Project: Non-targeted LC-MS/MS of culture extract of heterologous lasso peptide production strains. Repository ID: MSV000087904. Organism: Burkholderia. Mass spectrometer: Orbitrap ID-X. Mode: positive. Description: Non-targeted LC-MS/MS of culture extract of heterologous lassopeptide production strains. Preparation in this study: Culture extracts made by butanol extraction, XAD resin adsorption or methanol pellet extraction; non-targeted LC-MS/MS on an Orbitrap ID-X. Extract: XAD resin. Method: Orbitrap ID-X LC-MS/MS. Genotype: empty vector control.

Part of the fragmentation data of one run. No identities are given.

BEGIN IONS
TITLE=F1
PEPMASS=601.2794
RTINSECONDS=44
240.0956 10
241.1635 17
310.1853 10
312.2009 18
328.1960 100
356.1907 77
459.2180 26
487.2127 56
509.2807 22
527.2908 27
END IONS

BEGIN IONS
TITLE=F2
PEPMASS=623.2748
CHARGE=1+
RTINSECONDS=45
348.1621 11
399.1749 24
415.1698 54
427.1677 11
451.2766 11
519.2647 100
527.2932 64
557.2452 38
569.2452 11
623.2778 75
END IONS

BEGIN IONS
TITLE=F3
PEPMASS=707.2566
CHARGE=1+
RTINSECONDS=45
355.2132 10
377.1967 21
405.1920 8
415.1766 24
427.1758 6
519.2731 4
535.2679 100
543.2950 10
613.2398 6
639.2812 28
END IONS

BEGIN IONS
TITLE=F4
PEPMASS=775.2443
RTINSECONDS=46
226.9511 10
242.9254 8
355.2069 8
377.1888 19
405.1840 9
415.1689 19
535.2568 100
543.2843 11
635.2099 7
639.2679 43
END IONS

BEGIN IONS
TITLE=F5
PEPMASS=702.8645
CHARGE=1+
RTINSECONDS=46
90.9766 32
158.9641 40
226.9517 100
294.9395 2
362.9261 19
430.9140 8
531.2614 2
END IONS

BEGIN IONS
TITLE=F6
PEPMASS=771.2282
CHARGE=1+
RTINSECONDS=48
131.0821 7
159.0775 6
247.1789 5
334.2118 8
465.2334 11
466.2396 8
475.2201 5
623.3066 96
624.3094 100
625.3129 33
END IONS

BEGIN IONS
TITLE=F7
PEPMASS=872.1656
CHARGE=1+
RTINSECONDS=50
414.1136 7
427.1205 7
444.1465 21
457.1306 100
458.1378 5
518.1473 51
584.2060 14
588.1175 9
658.2073 8
676.2178 73
END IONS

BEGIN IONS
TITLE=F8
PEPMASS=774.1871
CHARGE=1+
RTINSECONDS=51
339.0143 8
414.1092 9
427.1153 11
444.1418 20
457.1254 100
518.1410 34
584.1996 12
588.1110 12
676.2114 23
756.3249 8
END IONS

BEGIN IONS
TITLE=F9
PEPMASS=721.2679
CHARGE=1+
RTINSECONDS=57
86.0611 5
89.1087 16
131.0835 13
159.0795 8
247.1812 6
334.2148 8
359.1270 6
377.1366 6
465.2396 13
623.3129 100
END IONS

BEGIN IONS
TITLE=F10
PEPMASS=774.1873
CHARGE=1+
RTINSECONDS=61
339.0148 8
357.1089 6
414.1104 7
427.1154 10
444.1418 18
457.1252 100
518.1412 33
584.1985 9
658.1999 6
676.2098 16
END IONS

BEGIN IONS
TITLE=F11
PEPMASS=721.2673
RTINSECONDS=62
86.0613 5
89.1086 9
131.0836 7
159.0790 7
247.1815 8
272.0934 6
334.2153 10
377.1380 5
465.2390 17
623.3118 100
END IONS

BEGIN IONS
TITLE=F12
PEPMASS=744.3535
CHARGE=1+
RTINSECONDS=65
89.1086 17
131.0837 28
159.0792 10
191.0697 10
218.1177 11
272.0934 10
331.1317 12
349.1426 17
507.2149 36
595.3173 100
END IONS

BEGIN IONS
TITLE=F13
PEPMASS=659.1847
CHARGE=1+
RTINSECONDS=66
150.0546 7
311.0200 10
339.0146 15
357.1092 10
369.0253 9
383.0890 8
414.1077 9
427.1152 12
457.1251 100
567.1728 5
END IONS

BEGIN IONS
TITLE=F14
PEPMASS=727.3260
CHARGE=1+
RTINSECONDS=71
89.1093 9
150.0585 17
159.0804 9
167.1219 29
184.1285 10
184.1490 100
271.1839 15
402.2099 13
560.2828 62
578.2941 81
END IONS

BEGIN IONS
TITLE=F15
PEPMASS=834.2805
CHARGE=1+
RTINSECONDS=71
131.0825 7
265.1148 17
272.0925 8
283.1255 100
457.1315 26
518.1470 9
579.3089 7
588.1198 6
605.2924 10
622.3221 36
END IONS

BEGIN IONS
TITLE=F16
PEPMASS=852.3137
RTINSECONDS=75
217.0969 9
262.1185 7
421.1361 7
437.2513 15
590.2786 12
638.2419 8
666.2363 8
736.3255 17
754.3354 100
852.3126 19
END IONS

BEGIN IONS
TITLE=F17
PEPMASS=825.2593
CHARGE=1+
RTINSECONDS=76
427.1158 11
429.1308 27
444.1417 17
457.1253 100
518.1415 35
584.1997 15
588.1108 80
658.1999 15
676.2101 47
825.2563 25
END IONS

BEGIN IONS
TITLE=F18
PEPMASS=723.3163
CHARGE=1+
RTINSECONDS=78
86.0619 37
89.1092 54
131.0845 38
159.0801 18
218.1192 17
283.1300 9
300.0912 11
359.1297 13
387.1255 14
623.3168 100
END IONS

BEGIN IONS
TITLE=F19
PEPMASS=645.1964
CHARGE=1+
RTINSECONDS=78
81.0447 2
122.0714 13
139.0979 2
144.0480 14
265.1129 27
283.1237 100
END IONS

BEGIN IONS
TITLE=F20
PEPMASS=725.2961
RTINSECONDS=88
86.0619 100
89.1092 77
104.0364 21
113.0734 49
229.1713 20
247.1827 61
261.0783 20
334.2170 55
374.0933 23
433.1331 25
END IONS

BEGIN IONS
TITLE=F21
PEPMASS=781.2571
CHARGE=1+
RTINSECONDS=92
89.1069 3
114.0548 3
115.0860 3
243.0514 4
243.0800 87
261.0905 100
447.1588 3
607.3117 6
608.3104 11
763.3744 3
END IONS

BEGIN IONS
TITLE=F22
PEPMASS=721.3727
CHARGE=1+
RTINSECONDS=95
89.1086 12
143.1202 11
171.1159 16
199.1113 47
334.2147 14
465.2395 12
590.2899 17
645.3322 13
663.3439 100
721.3760 16
END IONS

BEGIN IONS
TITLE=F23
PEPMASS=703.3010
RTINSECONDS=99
86.0613 12
99.0930 26
113.0725 7
116.1200 8
131.0835 13
150.0573 29
361.2259 23
554.2240 7
614.3030 8
659.3234 100
END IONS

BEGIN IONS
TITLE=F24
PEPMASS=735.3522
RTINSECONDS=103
115.0891 43
155.1579 36
167.1219 39
184.1489 100
251.2294 23
269.2408 28
287.2519 31
588.2784 28
590.2944 42
691.3805 31
END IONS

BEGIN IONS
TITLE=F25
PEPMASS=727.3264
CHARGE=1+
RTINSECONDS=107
86.0612 20
89.1086 24
190.0897 16
207.1166 28
235.1122 49
247.1814 18
263.1076 100
334.2151 26
348.1260 18
394.1330 20
END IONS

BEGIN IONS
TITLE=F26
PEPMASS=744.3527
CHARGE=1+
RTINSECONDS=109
89.1087 18
131.0838 29
159.0793 11
191.0698 10
218.1179 12
272.0934 10
331.1318 12
349.1426 19
507.2151 36
595.3177 100
END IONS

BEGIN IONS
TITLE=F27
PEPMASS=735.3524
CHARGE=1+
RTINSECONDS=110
86.0613 52
89.1086 66
143.0839 53
199.1478 62
247.1813 52
334.2151 49
560.2800 47
588.2761 43
673.3670 100
691.3765 78
END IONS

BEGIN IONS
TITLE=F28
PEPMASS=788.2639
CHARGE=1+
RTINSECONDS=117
199.1439 10
254.0218 10
311.0200 12
339.0153 14
384.0938 9
414.1074 20
415.1121 10
428.1168 10
457.1257 65
458.1288 100
END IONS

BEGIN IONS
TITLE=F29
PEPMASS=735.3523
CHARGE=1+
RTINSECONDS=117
86.0613 42
89.1086 50
143.0839 46
199.1477 49
247.1813 41
334.2150 47
560.2796 35
645.3694 40
673.3657 100
691.3759 88
END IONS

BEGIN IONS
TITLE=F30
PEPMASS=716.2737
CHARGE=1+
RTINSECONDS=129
86.0618 19
131.0843 27
150.0583 74
191.0706 18
191.1072 79
272.0947 20
278.1420 30
391.1557 21
409.1678 87
567.2410 100
END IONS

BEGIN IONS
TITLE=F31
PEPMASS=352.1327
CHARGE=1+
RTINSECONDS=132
74.0240 8
120.0816 43
130.0661 18
132.0817 19
157.0620 12
159.0929 94
166.0547 25
170.0615 100
191.1196 10
271.1107 12
END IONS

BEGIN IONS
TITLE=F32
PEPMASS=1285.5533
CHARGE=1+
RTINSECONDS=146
359.1936 43
444.2842 21
454.2695 20
472.2786 52
577.3223 100
739.3747 71
901.4269 42
931.4419 22
1093.4897 38
1285.5621 21
END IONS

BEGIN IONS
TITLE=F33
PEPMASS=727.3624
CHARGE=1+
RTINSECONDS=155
86.0977 9
89.1086 5
150.0573 11
159.0797 5
202.1954 11
272.0934 6
289.2292 9
377.1381 6
420.2548 15
578.3261 100
END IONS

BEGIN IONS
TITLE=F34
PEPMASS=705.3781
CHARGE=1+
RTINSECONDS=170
183.1171 54
216.1032 56
273.1266 100
284.1677 62
330.1745 51
374.1770 82
386.2142 53
473.2476 53
505.2750 79
574.2979 53
END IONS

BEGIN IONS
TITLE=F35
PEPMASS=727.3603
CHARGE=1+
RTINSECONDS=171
86.0612 25
141.1046 15
171.0792 33
226.1220 16
311.1774 15
339.1713 15
386.2114 15
556.2828 39
557.2866 100
614.2867 34
END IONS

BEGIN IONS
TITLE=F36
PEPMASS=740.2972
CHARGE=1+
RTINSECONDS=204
120.0835 91
136.0787 82
169.1375 77
183.1536 31
197.1332 56
237.1294 29
328.2317 100
329.1586 51
329.2348 86
394.1548 43
END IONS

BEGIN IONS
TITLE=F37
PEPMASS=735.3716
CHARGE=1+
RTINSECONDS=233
98.0615 93
126.0570 58
136.0779 51
169.1365 80
195.1163 32
197.1319 53
294.1873 44
345.1510 53
391.2424 30
638.3313 100
END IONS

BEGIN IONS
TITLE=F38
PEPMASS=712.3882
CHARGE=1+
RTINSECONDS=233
116.0725 17
183.1527 75
211.1482 45
215.1431 14
217.1226 65
294.1876 18
312.1985 100
427.2646 89
496.2868 13
597.3372 32
END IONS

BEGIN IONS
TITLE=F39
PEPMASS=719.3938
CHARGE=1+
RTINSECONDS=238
175.1108 54
203.1064 53
255.1133 73
273.1248 86
374.1747 67
457.2131 71
475.2245 60
570.2999 100
571.2831 46
588.3109 73
END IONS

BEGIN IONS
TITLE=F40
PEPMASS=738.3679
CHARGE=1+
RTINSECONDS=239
86.0613 10
86.0977 71
171.0793 9
182.0843 15
200.1430 100
228.1388 44
243.1387 11
269.1185 16
341.2253 51
470.2715 14
END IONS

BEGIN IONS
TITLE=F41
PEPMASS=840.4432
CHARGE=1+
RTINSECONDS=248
467.2253 4
524.2471 4
568.2730 9
570.2527 6
614.2789 11
681.3579 4
683.3367 9
727.3632 24
796.4209 7
840.4466 100
END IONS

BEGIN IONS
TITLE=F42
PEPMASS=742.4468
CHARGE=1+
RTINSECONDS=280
86.0977 47
143.1203 58
186.1271 47
214.1226 100
271.1458 39
384.2327 59
438.2797 30
466.2746 40
483.3026 57
636.3853 28
END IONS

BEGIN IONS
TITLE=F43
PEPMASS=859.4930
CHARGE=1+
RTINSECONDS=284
183.1494 100
211.1444 43
268.1663 29
351.2032 58
369.2141 34
392.2196 40
440.2883 19
450.2725 46
468.2827 56
859.4908 44
END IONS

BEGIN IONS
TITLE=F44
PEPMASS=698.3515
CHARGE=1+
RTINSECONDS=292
120.0827 100
147.0789 28
173.1317 62
201.1272 28
204.1018 38
267.1544 35
348.1988 43
351.1730 30
498.2436 18
581.3387 24
END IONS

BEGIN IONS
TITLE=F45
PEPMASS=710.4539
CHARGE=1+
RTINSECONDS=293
87.0453 24
89.0609 100
117.0927 3
131.0723 6
133.0880 59
147.1041 3
175.0996 4
177.1152 11
221.1422 3
693.4394 2
END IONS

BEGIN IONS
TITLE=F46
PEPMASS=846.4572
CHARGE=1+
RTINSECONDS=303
211.1078 22
216.0979 24
273.1194 31
294.1454 35
312.1555 50
356.1561 21
369.1768 53
584.2672 100
602.2776 71
697.3509 45
END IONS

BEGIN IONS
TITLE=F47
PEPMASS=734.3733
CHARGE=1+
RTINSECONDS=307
86.0977 12
130.0672 12
159.0945 100
215.1432 7
229.1227 9
274.1243 8
284.1663 9
415.2069 11
502.2391 9
585.2794 8
END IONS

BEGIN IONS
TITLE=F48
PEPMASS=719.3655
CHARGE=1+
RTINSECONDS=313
84.0456 7
86.0976 17
148.0450 8
176.0405 29
241.0864 23
277.0907 15
305.0862 100
390.1776 26
418.1731 93
531.2579 38
END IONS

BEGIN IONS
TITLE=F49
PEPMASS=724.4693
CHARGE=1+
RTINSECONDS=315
87.0453 21
89.0610 100
101.0612 3
103.0769 3
131.0723 5
133.0880 61
147.1040 3
175.0995 4
177.1153 14
221.1426 3
END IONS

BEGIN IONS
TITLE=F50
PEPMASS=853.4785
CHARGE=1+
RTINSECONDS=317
186.1244 21
214.1193 39
271.1404 12
353.2200 60
381.2156 43
384.2276 11
495.2568 55
594.3273 100
634.3192 12
651.3486 40
END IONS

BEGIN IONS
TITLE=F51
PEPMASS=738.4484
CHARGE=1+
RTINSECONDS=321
87.0453 22
89.0609 43
103.0404 100
133.0880 26
169.1364 17
183.1523 10
197.1317 11
280.1710 12
298.1820 14
528.3493 16
END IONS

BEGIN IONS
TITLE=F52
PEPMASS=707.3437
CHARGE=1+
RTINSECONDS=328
86.0976 11
120.0825 22
155.0839 24
240.1751 29
245.1001 17
273.0958 23
302.1231 55
330.1182 100
415.2103 29
443.2046 33
END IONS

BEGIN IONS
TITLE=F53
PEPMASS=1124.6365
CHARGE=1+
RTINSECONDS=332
120.0809 12
217.1346 13
245.1295 15
342.1826 21
427.2732 14
455.2681 21
583.3265 42
781.4634 41
926.5022 100
1124.6359 29
END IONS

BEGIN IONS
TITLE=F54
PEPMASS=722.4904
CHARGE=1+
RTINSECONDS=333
86.0976 8
87.0454 21
89.0610 100
101.0608 4
103.0767 5
131.0726 6
133.0882 63
147.1026 4
175.0998 4
177.1155 11
END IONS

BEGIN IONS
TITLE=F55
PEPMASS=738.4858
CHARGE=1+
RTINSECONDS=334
87.0455 24
89.0612 100
101.0615 5
103.0771 6
131.0727 5
133.0884 57
147.1043 9
175.1000 4
177.1157 12
221.1431 3
END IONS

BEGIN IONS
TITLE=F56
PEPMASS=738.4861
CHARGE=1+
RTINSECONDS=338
87.0457 20
89.0545 14
89.0614 100
101.0617 5
103.0774 4
131.0729 5
133.0886 67
147.1046 5
175.1004 4
177.1160 14
END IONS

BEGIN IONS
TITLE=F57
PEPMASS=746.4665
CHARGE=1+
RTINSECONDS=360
86.0977 100
173.1316 19
201.1272 19
284.1664 86
296.2032 21
415.2643 24
466.2751 20
484.2862 20
597.3740 18
615.3834 18
END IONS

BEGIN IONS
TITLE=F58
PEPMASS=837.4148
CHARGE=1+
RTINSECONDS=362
159.0927 12
180.0784 15
274.1065 100
328.1539 15
335.1433 18
359.1968 14
366.1589 11
387.1919 30
458.2645 20
486.2604 43
END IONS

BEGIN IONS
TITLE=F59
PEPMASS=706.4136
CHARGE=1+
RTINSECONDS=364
86.0976 100
143.1202 16
173.1314 13
240.1387 28
353.2250 12
400.2643 13
410.2481 19
428.2590 21
523.3339 19
541.3447 13
END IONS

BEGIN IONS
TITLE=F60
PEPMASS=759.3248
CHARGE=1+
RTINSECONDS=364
299.0808 11
411.1561 13
412.1647 20
425.1725 13
469.1854 100
495.2020 10
537.2480 10
594.2454 14
729.3126 30
759.3216 11
END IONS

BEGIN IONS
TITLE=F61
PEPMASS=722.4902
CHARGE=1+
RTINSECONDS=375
87.0453 19
89.0609 100
101.0612 13
103.0769 15
131.0724 3
133.0880 55
147.1040 16
177.1153 9
191.1312 8
235.1583 3
END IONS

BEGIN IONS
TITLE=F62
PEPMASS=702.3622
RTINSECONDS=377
87.0453 22
89.0609 100
90.0641 7
133.0880 54
134.0912 7
165.0687 14
177.1154 14
183.0794 18
527.2840 8
642.3507 33
END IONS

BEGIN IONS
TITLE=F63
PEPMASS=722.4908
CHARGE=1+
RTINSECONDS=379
87.0453 18
89.0610 100
101.0612 13
103.0769 14
131.0724 3
133.0881 58
147.1040 19
177.1154 8
191.1312 8
235.1585 3
END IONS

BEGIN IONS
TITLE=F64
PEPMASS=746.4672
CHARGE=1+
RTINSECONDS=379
86.0977 100
171.0796 16
173.1316 21
201.1270 17
284.1665 82
296.2035 18
415.2637 19
466.2756 16
484.2866 20
597.3719 19
END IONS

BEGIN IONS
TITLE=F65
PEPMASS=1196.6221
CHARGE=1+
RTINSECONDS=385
210.1485 33
249.1594 22
293.1862 29
311.1966 100
312.1996 38
424.2810 44
425.2838 27
587.3425 25
588.3474 26
671.3831 21
END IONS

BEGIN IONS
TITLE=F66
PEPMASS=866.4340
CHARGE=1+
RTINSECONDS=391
176.0378 22
241.0824 18
277.0862 11
305.0810 93
372.1598 6
390.1705 24
400.1552 7
418.1653 100
531.2485 67
644.3323 12
END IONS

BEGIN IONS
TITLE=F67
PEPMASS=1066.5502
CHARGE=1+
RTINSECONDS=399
176.0394 19
241.0833 8
277.0880 10
305.0835 80
390.1747 20
418.1697 100
531.2531 70
644.3383 33
701.3617 47
848.4255 16
END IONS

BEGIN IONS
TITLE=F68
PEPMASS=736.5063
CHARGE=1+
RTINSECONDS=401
87.0453 20
89.0610 100
101.0612 19
103.0769 22
131.0723 3
133.0881 47
147.1040 21
177.1153 6
191.1312 8
205.1472 5
END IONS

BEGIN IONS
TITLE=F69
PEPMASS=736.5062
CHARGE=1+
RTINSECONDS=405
87.0453 18
89.0609 100
101.0612 18
103.0769 22
129.0930 3
133.0880 44
147.1040 26
177.1152 7
191.1311 9
205.1471 4
END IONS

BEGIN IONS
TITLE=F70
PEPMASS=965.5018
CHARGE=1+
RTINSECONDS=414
176.0375 22
241.0819 18
277.0854 12
305.0806 86
390.1701 25
400.1549 7
418.1649 100
531.2480 70
644.3317 17
701.3520 21
END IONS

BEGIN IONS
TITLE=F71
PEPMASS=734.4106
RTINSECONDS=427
86.0977 100
171.1160 4
173.1317 6
240.1390 16
284.2029 9
312.1984 40
369.2209 25
438.2442 36
456.2550 11
551.3301 11
END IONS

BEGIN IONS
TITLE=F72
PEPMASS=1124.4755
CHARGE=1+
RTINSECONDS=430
318.2080 25
373.1357 25
499.1676 100
500.1752 33
529.1786 50
530.1859 42
559.1893 34
560.1974 24
589.2011 28
590.2076 23
END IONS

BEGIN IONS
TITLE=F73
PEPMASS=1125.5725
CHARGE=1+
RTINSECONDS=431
354.2033 4
414.2327 4
428.2016 4
460.2311 18
498.2454 8
500.1700 5
530.1898 4
530.2710 25
558.2670 37
590.2931 100
END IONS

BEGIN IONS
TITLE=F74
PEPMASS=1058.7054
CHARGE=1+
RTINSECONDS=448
103.0760 9
129.0920 7
131.0713 6
133.0869 100
147.1027 16
175.0978 5
177.1137 19
191.1293 9
235.1565 5
1058.7122 18
END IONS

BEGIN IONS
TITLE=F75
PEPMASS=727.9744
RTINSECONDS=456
87.0453 28
89.0610 100
101.0612 8
102.0691 5
117.0928 4
129.0931 5
131.0723 5
133.0881 55
147.1041 5
177.1153 14
END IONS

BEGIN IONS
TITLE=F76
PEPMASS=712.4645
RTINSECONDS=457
87.0453 30
89.0609 100
101.0611 6
102.0691 11
117.0927 5
124.0826 7
131.0723 5
133.0880 56
177.1153 21
221.1425 5
END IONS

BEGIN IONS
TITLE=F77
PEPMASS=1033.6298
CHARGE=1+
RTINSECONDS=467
187.1438 84
215.1389 53
367.2341 88
385.2453 83
480.3185 88
498.3285 100
611.4136 72
737.4559 62
755.4666 46
850.5396 78
END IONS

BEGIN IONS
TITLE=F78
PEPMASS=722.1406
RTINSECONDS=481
87.0453 31
89.0609 100
90.0643 5
101.0612 9
102.0691 9
117.0927 5
124.0826 7
129.0930 6
133.0880 54
177.1152 18
END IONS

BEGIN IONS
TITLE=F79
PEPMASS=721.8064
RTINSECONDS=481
87.0454 36
89.0610 100
101.0613 9
102.0691 12
124.0825 6
129.0932 7
131.0725 5
133.0882 67
147.1041 5
177.1154 21
END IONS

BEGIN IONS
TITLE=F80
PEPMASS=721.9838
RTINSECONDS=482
87.0454 35
89.0611 100
101.0613 9
102.0692 12
124.0827 6
129.0932 6
131.0726 5
133.0882 61
146.0962 5
177.1155 20
END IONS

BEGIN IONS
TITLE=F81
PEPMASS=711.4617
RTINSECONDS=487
87.0453 41
89.0609 100
101.0611 8
102.0690 13
103.0404 7
117.0927 6
124.0825 9
133.0880 57
177.1151 20
221.1424 5
END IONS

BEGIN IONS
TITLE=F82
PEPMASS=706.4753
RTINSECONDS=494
87.0458 30
89.0546 16
89.0616 100
101.0618 12
103.0776 6
129.0939 7
133.0762 8
133.0889 60
147.1050 8
177.1163 17
END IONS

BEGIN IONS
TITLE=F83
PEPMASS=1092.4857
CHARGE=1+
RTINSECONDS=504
318.2063 44
425.1647 19
426.1730 19
460.2689 24
469.1889 23
513.1816 100
514.1881 74
573.2062 28
574.2092 44
633.2224 25
END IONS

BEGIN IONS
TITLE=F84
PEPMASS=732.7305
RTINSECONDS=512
85.0660 5
87.0453 39
89.0610 100
101.0612 10
102.0690 11
117.0927 6
124.0826 7
129.0931 7
133.0880 60
177.1153 23
END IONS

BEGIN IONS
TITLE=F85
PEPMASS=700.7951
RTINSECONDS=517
87.0458 38
87.0640 7
89.0546 17
89.0615 100
101.0618 15
102.0695 8
129.0938 9
133.0762 8
133.0888 63
177.1163 22
END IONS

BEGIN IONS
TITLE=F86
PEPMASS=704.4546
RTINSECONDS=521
87.0391 7
87.0458 39
89.0546 16
89.0615 100
101.0618 12
102.0696 12
129.0938 7
133.0762 7
133.0888 57
177.1162 19
END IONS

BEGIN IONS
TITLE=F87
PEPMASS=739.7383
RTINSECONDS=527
85.0660 5
87.0453 36
89.0610 100
101.0612 11
102.0690 9
117.0928 5
124.0826 6
129.0931 8
133.0880 58
177.1153 19
END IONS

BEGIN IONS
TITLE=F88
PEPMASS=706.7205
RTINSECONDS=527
85.0660 6
87.0453 37
89.0609 100
101.0612 12
102.0690 9
117.0928 5
129.0930 7
133.0880 56
147.1040 6
177.1152 19
END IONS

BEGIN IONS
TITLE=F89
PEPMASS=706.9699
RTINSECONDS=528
87.0453 35
89.0609 100
101.0612 12
102.0690 10
117.0927 5
124.0826 6
129.0930 6
133.0880 56
147.1040 6
177.1153 19
END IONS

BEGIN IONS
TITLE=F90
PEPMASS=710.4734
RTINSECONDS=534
87.0452 35
87.0634 6
89.0609 100
101.0611 15
102.0689 9
117.0926 5
129.0929 9
133.0879 54
147.1038 6
177.1150 18
END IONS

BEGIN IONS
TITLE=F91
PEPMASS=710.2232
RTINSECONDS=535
85.0661 7
87.0454 42
89.0610 100
101.0612 16
102.0691 9
129.0931 9
133.0882 64
147.1040 7
177.1154 21
191.1311 6
END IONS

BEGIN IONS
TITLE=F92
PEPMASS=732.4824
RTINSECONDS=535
85.0660 7
87.0453 36
89.0609 100
101.0612 12
102.0691 8
129.0931 9
133.0880 55
147.1040 6
177.1152 19
191.1309 5
END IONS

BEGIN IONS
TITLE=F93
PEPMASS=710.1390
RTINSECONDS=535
85.0660 6
87.0453 38
87.0635 6
89.0610 100
101.0612 14
102.0690 10
129.0930 8
133.0880 57
147.1040 7
177.1153 20
END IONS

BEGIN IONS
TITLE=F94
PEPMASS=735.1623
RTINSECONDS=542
85.0659 7
87.0452 34
89.0609 100
101.0611 17
103.0768 7
129.0929 9
133.0879 57
147.1039 10
177.1151 16
191.1312 6
END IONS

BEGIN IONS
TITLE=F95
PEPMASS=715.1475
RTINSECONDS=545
85.0660 6
87.0453 36
89.0609 100
101.0612 17
102.0691 6
129.0930 9
133.0880 53
147.1039 7
177.1153 17
191.1313 6
END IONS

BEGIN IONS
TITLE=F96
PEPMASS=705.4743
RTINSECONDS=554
85.0660 6
87.0453 30
89.0610 100
101.0612 18
103.0769 8
129.0930 8
133.0880 52
147.1039 9
177.1153 14
191.1311 6
END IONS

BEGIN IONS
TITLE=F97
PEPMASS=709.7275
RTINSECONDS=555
87.0453 36
89.0609 100
101.0612 17
102.0690 7
103.0768 7
129.0930 9
133.0880 57
147.1039 9
177.1152 18
191.1311 7
END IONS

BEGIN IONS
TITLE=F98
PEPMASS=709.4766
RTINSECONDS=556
85.0661 7
87.0454 34
89.0610 100
101.0613 15
102.0691 7
103.0770 8
129.0931 10
133.0882 59
147.1040 9
177.1155 18
END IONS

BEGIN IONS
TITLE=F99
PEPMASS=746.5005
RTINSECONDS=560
85.0661 7
87.0454 36
89.0610 100
101.0613 18
103.0769 7
129.0931 9
133.0882 55
147.1041 11
177.1155 17
191.1313 6
END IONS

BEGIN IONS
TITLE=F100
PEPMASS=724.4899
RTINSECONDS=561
85.0661 7
87.0453 35
89.0610 100
101.0613 18
103.0769 8
129.0931 10
133.0881 54
147.1040 10
177.1154 16
191.1311 7
END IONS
